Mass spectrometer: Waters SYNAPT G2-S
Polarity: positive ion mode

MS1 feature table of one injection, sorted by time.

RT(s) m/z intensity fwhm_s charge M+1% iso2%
19 193.9307 1.0e5 25 1 5 9
19 175.9201 1.6e4 25 - - -
19 136.9319 1.4e4 37 - - -
19 152.9043 9.0e3 22 - - -
24 298.8344 8.9e3 29 - - -
36 230.8907 3.8e4 17 1 7 7
36 318.7930 8.0e3 20 - - -
36 302.8206 5.9e3 17 - - -
44 118.0869 2.5e4 17 1 7 -
53 136.1128 1.4e5 17 - - -
53 122.0970 9.8e4 12 - - -
53 217.1054 7.3e4 24 - - -
53 236.1683 7.2e3 22 - - -
53 158.0970 6.8e3 17 - - -
53 225.1107 5.7e3 17 - - -
93 220.9352 7.4e3 140 - - -
101 288.9223 9.5e3 111 1 7 -
105 282.9052 7.0e3 132 1 5 6
138 133.0768 1.4e5 17 - - -
142 214.9181 1.8e4 149 - - -
147 261.1310 1.3e4 15 - - -
150 400.1234 5.6e3 12 - - -
154 327.2015 3.5e4 16 1 14 -
154 157.0842 2.2e4 29 - - -
159 283.1762 1.0e4 17 - - -
162 158.0972 1.7e5 17 1 11 -
162 300.2171 1.6e4 24 1 18 -
167 371.2275 7.1e4 21 - - -
167 388.2541 5.6e4 26 - - -
167 599.3884 8.0e3 21 1 45 -
167 583.3758 6.0e3 33 - - -
171 327.2019 3.1e4 13 1 20 -
171 416.2274 1.1e4 12 - - -
171 483.6462 7.7e3 16 3 85 -
171 724.9656 6.8e3 16 2 92 -
171 362.9864 5.8e3 16 2 36 -
176 215.1261 1.4e4 21 - - -
179 179.0644 1.7e4 17 - - -
179 251.1261 1.3e4 29 1 14 -
183 647.5080 8.8e3 12 - - -
183 555.2953 6.0e3 12 - - -
188 432.2801 2.1e5 12 1 20 4
188 415.2537 1.3e5 12 1 19 -
200 476.3064 2.8e5 13 - - -
200 459.2797 8.2e4 17 1 22 -
200 482.2640 1.1e4 20 - - -
208 653.6628 8.8e3 20 - - -
208 653.8296 7.9e3 20 - - -
208 784.3943 6.8e3 17 - - -
208 640.3910 6.2e3 16 2 59 -
212 427.2641 6.7e3 16 3 62 -
217 520.3319 1.3e5 20 - - -
217 525.2875 3.2e4 20 - - -
217 503.3054 2.3e4 25 1 33 -
217 250.1548 1.2e4 17 - - -
234 182.1910 3.3e4 24 - - -
237 564.3582 1.8e5 25 1 27 6
237 569.3134 6.6e4 17 1 26 6
237 547.3313 2.7e4 33 1 29 -
245 239.0896 7.0e3 32 1 9 -
254 357.2145 9.7e4 17 2 39 -
254 250.1549 2.2e4 17 - - -
257 430.2431 2.1e5 13 - - -
262 149.0716 3.4e4 15 - - -
262 113.9643 2.2e4 253 - - -
266 608.3840 1.5e5 12 1 29 6
266 613.3392 5.7e4 12 1 28 6
266 318.1653 2.0e4 12 2 31 -
266 591.3579 1.9e4 12 1 31 -
269 273.1676 1.2e4 29 1 11 -
274 647.6661 6.9e3 40 3 69 -
291 229.1419 2.9e5 33 1 11 -
294 780.7926 6.4e3 37 - - -
294 780.5905 5.5e3 37 1 10 -
298 652.4100 6.1e4 17 1 30 -
298 657.3657 2.3e4 17 - - -
298 340.1783 2.1e4 17 2 27 -
298 318.1964 1.2e4 17 2 32 -
298 329.1871 1.2e4 25 2 37 -
298 635.3825 8.1e3 17 - - -
298 780.9938 5.5e3 33 - - -
303 309.1825 1.1e4 12 - - -
303 310.1813 5.4e3 17 - - -
323 185.1154 1.3e5 17 1 8 -
323 179.0644 5.6e3 20 1 12 -
335 696.4359 4.3e4 17 - - -
335 351.1999 2.9e4 17 - - -
335 340.2095 2.8e4 17 2 38 -
335 362.1912 2.7e4 17 - - -
335 701.3914 1.7e4 17 - - -
343 714.7046 1.8e4 29 - - -
343 612.7467 8.1e3 24 - - -
343 714.3692 7.3e3 20 - - -
343 653.6628 6.3e3 17 - - -
343 784.3922 5.6e3 13 - - -
348 780.5916 1.7e4 29 - - -
348 780.3920 1.1e4 21 1 48 -
348 777.1932 6.1e3 12 - - -
352 715.1990 5.6e4 12 - - -
352 714.5333 3.3e4 26 3 67 -
